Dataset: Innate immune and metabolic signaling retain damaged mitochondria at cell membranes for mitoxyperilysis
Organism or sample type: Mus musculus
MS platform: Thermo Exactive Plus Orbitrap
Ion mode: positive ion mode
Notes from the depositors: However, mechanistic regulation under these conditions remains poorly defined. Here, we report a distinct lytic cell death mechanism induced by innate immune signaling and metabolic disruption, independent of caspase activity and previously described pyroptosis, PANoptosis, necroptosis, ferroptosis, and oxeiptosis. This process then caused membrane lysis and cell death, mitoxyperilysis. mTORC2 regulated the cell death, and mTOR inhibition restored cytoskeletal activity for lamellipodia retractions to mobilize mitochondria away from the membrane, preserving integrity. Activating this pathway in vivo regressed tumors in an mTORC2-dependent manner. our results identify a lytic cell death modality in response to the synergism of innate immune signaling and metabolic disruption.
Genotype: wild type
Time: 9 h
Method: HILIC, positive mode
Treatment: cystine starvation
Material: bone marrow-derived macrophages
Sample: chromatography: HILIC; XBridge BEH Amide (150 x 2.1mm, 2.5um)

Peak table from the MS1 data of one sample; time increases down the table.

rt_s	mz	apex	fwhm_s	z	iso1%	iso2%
2573	210.160	3.9e5	29	1	13	-
2578	529.889	2.0e6	98	-	-	-
2578	210.993	4.8e5	105	-	-	-
2580	252.019	3.2e5	86	-	-	-
2583	209.201	5.7e5	15	1	13	-
2585	195.185	1.7e6	15	1	14	-
2588	571.916	9.2e5	95	-	-	-
2588	530.890	6.1e5	90	-	-	-
2588	588.926	5.4e5	98	1	33	10
2590	145.170	2.6e5	125	-	-	-
2592	181.170	1.6e6	15	1	12	-
2595	274.273	1.5e6	24	1	15	-
2595	280.238	2.2e5	15	-	-	-
2600	167.154	2.7e6	17	1	11	-
2602	266.222	3.2e5	17	1	18	-
2605	153.138	2.6e6	20	1	9	-
2605	246.242	6.9e5	17	1	14	-
2607	570.915	2.7e6	98	-	-	-
2607	568.920	4.6e5	98	-	-	-
2610	611.941	3.8e5	105	1	36	9
2610	527.894	3.3e5	90	-	-	-
2612	242.284	8.5e5	15	1	17	-
2624	218.211	3.4e5	20	-	-	-
2656	123.080	2.9e5	49	-	-	-
2663	124.087	9.3e5	15	-	-	-
